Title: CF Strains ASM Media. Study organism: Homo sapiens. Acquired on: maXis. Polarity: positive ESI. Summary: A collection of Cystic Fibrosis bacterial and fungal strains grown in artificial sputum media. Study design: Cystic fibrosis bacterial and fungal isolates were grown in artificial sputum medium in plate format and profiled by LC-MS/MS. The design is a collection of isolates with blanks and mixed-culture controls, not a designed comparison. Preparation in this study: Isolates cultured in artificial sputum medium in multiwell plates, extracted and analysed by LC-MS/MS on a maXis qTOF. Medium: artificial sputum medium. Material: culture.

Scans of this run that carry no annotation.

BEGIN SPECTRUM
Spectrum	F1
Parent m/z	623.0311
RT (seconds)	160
mz	Int.
125.9926	15.9
136.0653	20.6
204.9737	23.5
289.9389	16.7
331.9536	34.1
349.9669	16.1
351.9674	16.9
353.9657	17.5
416.9930	16.9
455.9844	17.2
457.9772	20.6
466.7566	15.9
477.9887	42.3
478.9915	16.7
540.0070	100.0
541.0132	24.1
558.0139	33.1
623.0303	88.6
END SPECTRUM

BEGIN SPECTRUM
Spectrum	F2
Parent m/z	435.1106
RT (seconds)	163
mz	Int.
81.0353	8.4
86.1029	10.1
92.9210	8.0
94.0435	9.7
99.0451	9.4
112.0529	16.6
127.0514	12.5
136.0625	100.0
136.9839	7.6
137.0651	12.9
149.0092	7.7
207.0796	9.8
216.0912	12.5
225.0872	15.6
264.8825	8.8
294.7997	9.5
314.2507	7.3
355.0392	7.9
END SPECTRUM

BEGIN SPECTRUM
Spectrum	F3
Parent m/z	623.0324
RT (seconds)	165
mz	Int.
63.9823	19.8
106.0616	15.8
184.9681	16.6
309.9596	21.3
311.9430	18.1
331.9573	20.6
393.9823	24.0
413.9677	16.6
413.9966	16.3
415.9729	17.8
418.7365	18.1
455.9791	16.3
475.9942	30.2
477.9867	21.5
478.9870	16.6
540.0046	100.0
558.0190	19.6
623.0314	67.8
END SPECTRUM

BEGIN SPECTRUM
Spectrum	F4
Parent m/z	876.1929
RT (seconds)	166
mz	Int.
108.8640	14.6
112.0541	10.6
127.0548	10.7
136.0618	23.5
143.0736	11.1
152.0564	100.0
153.0567	10.6
161.0626	17.2
207.0747	19.6
225.0663	8.9
232.0890	24.6
264.0420	11.7
385.0777	9.1
607.7255	10.2
627.1118	12.6
787.9501	10.6
792.0007	9.8
793.1200	11.3
END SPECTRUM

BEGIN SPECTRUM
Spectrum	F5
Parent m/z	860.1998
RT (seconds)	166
mz	Int.
82.0350	15.1
136.0633	100.0
137.0467	21.7
137.0653	13.0
207.0752	22.9
216.0830	12.3
225.0931	26.0
287.1029	11.8
304.9124	13.7
305.0507	15.6
372.0903	12.3
402.1772	12.7
403.0861	11.6
473.2643	13.7
484.0435	14.6
484.7191	15.1
490.2227	11.8
860.1995	16.3
END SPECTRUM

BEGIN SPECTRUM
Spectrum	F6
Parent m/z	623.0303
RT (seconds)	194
mz	Int.
88.0001	15.4
269.9374	21.1
331.9534	27.3
351.9667	18.0
353.9516	30.3
392.0324	15.2
393.9652	23.3
413.9774	31.0
415.9726	18.5
416.9665	15.8
435.1567	19.8
455.9887	20.4
475.9928	32.1
477.9896	43.1
540.0045	100.0
542.0116	15.8
558.0200	39.4
623.0300	91.2
END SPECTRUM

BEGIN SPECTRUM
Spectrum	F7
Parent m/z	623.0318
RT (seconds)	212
mz	Int.
103.0573	22.2
225.9645	22.2
269.9368	40.1
289.9422	29.5
292.9251	22.5
331.9557	40.7
393.9606	29.8
394.1526	22.5
409.7746	24.2
413.9798	27.1
455.9793	50.6
476.0020	39.1
477.9829	55.6
540.0029	100.0
541.0185	29.1
558.0140	32.4
584.1854	25.5
623.0307	93.1
END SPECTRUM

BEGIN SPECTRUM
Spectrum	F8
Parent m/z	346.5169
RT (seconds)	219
mz	Int.
61.0403	8.2
112.8550	9.0
114.0373	30.7
115.0875	10.1
132.1073	10.7
137.1350	8.2
142.0319	8.8
142.0954	9.3
160.0431	100.0
191.0815	29.6
194.1105	9.0
201.1185	11.4
215.1253	12.3
229.1249	10.9
229.1460	8.3
270.2046	8.2
315.1741	8.5
324.1585	9.9
END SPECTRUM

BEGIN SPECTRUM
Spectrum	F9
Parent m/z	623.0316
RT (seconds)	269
mz	Int.
136.0779	15.1
188.0164	18.1
265.9380	13.8
313.0042	16.2
331.9530	25.9
333.9593	14.7
351.9574	19.0
371.9749	14.9
393.9720	15.3
398.7836	13.6
455.9914	32.5
475.9984	19.0
477.9886	26.5
520.0225	13.8
540.0070	96.4
558.0170	36.2
558.1017	14.2
623.0300	100.0
END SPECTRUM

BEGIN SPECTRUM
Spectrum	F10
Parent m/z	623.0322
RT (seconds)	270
mz	Int.
168.0066	20.8
184.0661	19.9
274.9339	25.2
321.0098	23.3
333.9527	30.7
354.9355	19.6
368.4181	18.7
373.9538	20.2
393.9692	57.7
413.9784	19.6
415.9785	31.6
475.9896	21.8
477.9874	58.9
496.0005	26.4
540.0055	87.1
558.0131	30.4
621.2016	19.6
623.0278	100.0
END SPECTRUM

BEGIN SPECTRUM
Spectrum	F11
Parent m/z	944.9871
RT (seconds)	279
mz	Int.
84.9097	100.0
120.0815	77.3
136.0801	66.7
193.0815	86.7
288.1846	65.3
298.1567	85.3
303.2064	68.0
327.1718	74.7
486.9264	64.0
596.2533	73.3
603.7029	72.0
656.9465	64.0
657.3593	72.0
687.6739	73.3
798.8333	77.3
871.4622	66.7
927.3747	65.3
943.4736	80.0
END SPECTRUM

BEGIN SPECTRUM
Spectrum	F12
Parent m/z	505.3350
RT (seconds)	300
mz	Int.
115.0385	10.3
123.1175	13.2
135.0019	11.6
136.9327	13.8
166.9819	11.2
225.0393	10.7
280.0665	11.4
319.1996	12.0
321.2165	11.6
325.7175	10.9
331.0234	10.1
357.1733	13.6
374.8868	12.0
388.1144	11.4
413.2629	13.6
417.4925	12.0
420.7889	13.2
505.3320	100.0
END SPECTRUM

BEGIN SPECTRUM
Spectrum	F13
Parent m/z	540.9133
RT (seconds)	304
mz	Int.
121.0266	15.4
153.0013	54.2
200.9521	19.0
202.9552	22.9
210.0689	21.3
211.0723	9.8
299.1113	9.2
352.9469	84.7
353.9537	14.3
354.9462	74.3
355.9507	17.8
379.0312	100.0
380.0331	31.3
381.0305	89.6
382.0318	23.9
444.9225	18.1
538.9136	25.8
540.9153	28.6
END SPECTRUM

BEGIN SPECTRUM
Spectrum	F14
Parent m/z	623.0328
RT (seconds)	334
mz	Int.
116.9159	12.3
179.9843	11.7
291.9293	11.5
331.9536	16.4
351.9683	15.4
393.9634	27.3
410.7049	10.8
411.9991	11.0
413.9732	14.9
414.9538	15.2
455.9861	19.0
475.9952	13.9
477.0034	13.8
477.9889	24.4
540.0015	89.1
540.9974	21.9
621.4181	100.0
623.0353	57.8
END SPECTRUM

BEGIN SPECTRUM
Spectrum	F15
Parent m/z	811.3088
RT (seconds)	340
mz	Int.
121.0638	3.7
221.1526	2.9
254.1644	3.6
263.1572	2.9
372.0743	2.8
409.1717	5.2
421.1555	3.7
422.9892	3.4
425.1359	100.0
426.1382	17.4
427.1367	15.4
428.1346	5.4
429.1397	3.4
553.8361	2.9
572.9633	2.9
655.0375	3.3
684.9714	2.8
730.0032	3.0
END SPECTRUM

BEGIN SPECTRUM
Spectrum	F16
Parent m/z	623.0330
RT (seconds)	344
mz	Int.
143.0734	21.5
145.9961	19.2
204.9700	20.1
232.9125	19.2
290.9247	21.5
312.7615	18.0
372.9532	24.5
393.9719	25.4
413.9682	20.4
455.9987	28.9
477.9898	41.0
516.0320	22.1
518.0977	20.1
540.0066	79.4
541.0000	40.7
558.0212	42.5
621.4073	29.8
623.0299	100.0
END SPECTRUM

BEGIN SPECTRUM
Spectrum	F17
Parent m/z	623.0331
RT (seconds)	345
mz	Int.
135.0064	21.4
174.9792	19.7
228.9776	20.4
287.9521	21.8
310.9816	24.5
316.9482	20.1
333.9447	20.4
372.0055	20.1
393.9813	19.4
445.7193	21.4
455.9913	36.1
477.9800	63.6
540.0068	66.7
558.0239	33.0
558.9941	21.4
612.3448	27.2
619.4076	22.4
623.0308	100.0
END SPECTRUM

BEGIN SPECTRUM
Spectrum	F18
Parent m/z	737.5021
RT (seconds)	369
mz	Int.
131.0358	15.7
135.0435	12.6
177.1396	12.1
184.0744	11.2
185.0790	13.9
247.0970	12.8
258.1609	15.7
285.0185	13.5
292.2251	11.4
355.1516	13.7
437.1925	33.6
471.1867	15.0
472.3223	14.1
587.1353	11.4
593.5395	14.1
606.6824	11.4
641.2988	12.1
737.4982	100.0
END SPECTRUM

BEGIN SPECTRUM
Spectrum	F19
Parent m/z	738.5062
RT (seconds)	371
mz	Int.
115.0855	21.6
115.9658	19.4
140.9629	18.8
184.0757	31.0
252.9684	17.9
268.9745	24.8
291.2269	18.8
315.1604	20.1
323.1898	21.0
327.0321	18.8
437.1957	56.1
538.2532	21.3
575.2410	18.2
609.0641	18.2
614.1620	18.8
636.1342	19.4
644.0037	18.5
738.5020	100.0
END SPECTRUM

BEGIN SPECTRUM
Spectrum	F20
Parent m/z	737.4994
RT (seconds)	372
mz	Int.
99.9830	11.7
117.9952	9.9
142.9546	10.5
164.9205	13.1
193.0099	10.7
231.0669	12.1
360.1661	13.5
437.1911	34.4
438.1891	13.3
493.7805	11.7
499.0154	10.9
505.2113	11.9
566.1514	12.1
590.9797	10.3
591.5162	9.7
644.0115	12.3
644.0616	12.7
737.4980	100.0
END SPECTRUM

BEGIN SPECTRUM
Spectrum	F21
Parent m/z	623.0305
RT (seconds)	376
mz	Int.
103.0089	16.1
176.9780	17.6
269.9956	18.9
315.0154	19.4
373.9569	19.1
378.9580	20.1
393.9625	18.4
434.9824	23.2
437.1846	16.1
455.9887	22.2
475.9876	41.1
477.9916	47.7
479.0067	19.4
540.0070	82.1
542.0244	21.2
558.0219	18.6
613.6786	17.1
623.0352	100.0
END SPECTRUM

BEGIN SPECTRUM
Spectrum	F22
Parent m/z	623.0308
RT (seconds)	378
mz	Int.
91.0564	24.9
135.0804	24.1
207.1480	29.6
289.9423	48.6
335.2167	39.3
354.0170	26.5
391.9683	29.2
393.9683	31.5
413.9740	28.8
455.9835	28.8
477.9885	49.1
539.1385	27.3
540.0046	93.8
541.0023	34.3
558.0155	54.9
596.2830	25.3
602.0441	26.5
623.0351	100.0
END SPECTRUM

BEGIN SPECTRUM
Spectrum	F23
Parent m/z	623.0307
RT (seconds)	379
mz	Int.
201.1665	17.6
260.0324	16.1
267.9353	17.1
292.7823	22.7
316.9448	16.6
335.2159	17.6
370.0261	16.1
393.9690	45.8
413.9698	20.0
415.9752	22.2
455.9881	18.3
475.9920	25.1
477.9919	35.2
495.1950	15.9
540.0075	100.0
541.0049	22.9
558.0122	26.0
623.0302	71.8
END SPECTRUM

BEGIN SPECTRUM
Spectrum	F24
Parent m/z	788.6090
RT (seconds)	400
mz	Int.
117.0944	12.8
135.0249	10.6
169.0250	11.3
184.0730	100.0
198.9763	10.8
233.1900	11.1
308.7039	11.1
352.2912	10.2
371.1588	10.2
393.7661	10.4
425.1755	12.4
508.2810	14.3
580.2526	10.0
605.5504	17.6
606.5497	14.1
619.0581	10.4
755.0660	10.6
788.6136	16.1
END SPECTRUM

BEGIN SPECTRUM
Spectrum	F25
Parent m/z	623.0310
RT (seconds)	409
mz	Int.
204.9765	22.6
248.9719	31.8
264.1451	19.8
311.2025	18.9
317.2072	55.9
352.8249	19.8
393.9768	24.6
415.9776	26.4
455.9858	18.3
457.9814	29.2
475.9976	30.1
476.0616	20.9
476.1006	20.6
476.9946	18.3
539.9998	100.0
540.9985	24.6
558.0233	68.5
623.0352	69.0
END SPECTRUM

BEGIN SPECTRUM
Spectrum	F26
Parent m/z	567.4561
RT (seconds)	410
mz	Int.
82.9431	5.7
98.0741	6.3
104.1073	8.2
149.0964	5.2
198.9762	5.6
291.1994	5.7
293.2187	5.4
294.2033	11.3
294.9564	5.3
295.2251	100.0
296.2302	30.8
297.1830	5.7
297.2304	7.5
306.0204	5.6
391.1787	5.9
399.1767	5.8
453.2335	6.6
530.2488	6.5
END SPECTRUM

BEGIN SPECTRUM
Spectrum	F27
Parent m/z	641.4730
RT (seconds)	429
mz	Int.
116.1050	8.3
119.0840	5.5
126.0039	5.5
133.0849	5.9
232.2289	6.2
295.2230	7.4
299.1605	9.8
323.2506	5.8
341.2020	13.4
343.2215	100.0
344.2192	22.3
345.2328	8.3
347.2097	6.1
347.3393	5.2
348.1771	4.9
361.1782	4.9
377.1844	6.2
568.9697	5.8
END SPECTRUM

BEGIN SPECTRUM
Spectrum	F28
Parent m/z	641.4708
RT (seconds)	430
mz	Int.
142.9475	15.9
207.9758	8.4
228.2054	7.0
231.0973	8.9
249.1415	7.9
332.1094	7.0
333.2152	8.5
339.1927	12.4
341.2276	7.7
343.1692	7.7
343.2248	100.0
344.1678	7.1
344.2276	17.1
345.2196	7.7
364.1877	7.1
437.0208	7.7
476.2658	8.9
507.3048	7.4
END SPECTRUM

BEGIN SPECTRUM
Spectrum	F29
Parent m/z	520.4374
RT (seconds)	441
mz	Int.
91.1171	17.4
99.0431	11.5
105.0669	11.7
124.9973	17.4
227.1976	15.7
242.2861	100.0
256.9868	10.5
291.1183	11.7
319.2211	14.6
321.2843	12.2
353.2061	12.6
371.2012	12.6
373.0725	16.0
377.2114	11.7
393.9084	11.5
460.3202	15.0
505.3323	10.7
517.4332	11.7
END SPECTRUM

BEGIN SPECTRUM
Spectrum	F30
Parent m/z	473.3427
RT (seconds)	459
mz	Int.
141.0549	10.2
175.0871	10.1
176.0274	10.6
177.1712	6.9
190.1595	8.9
192.1024	9.4
201.0201	7.0
208.1765	7.0
230.7529	8.2
290.1794	8.7
321.2094	15.1
339.2240	7.9
345.2639	7.4
355.2225	9.4
456.3240	11.2
457.3310	7.9
471.0656	7.5
473.3433	100.0
END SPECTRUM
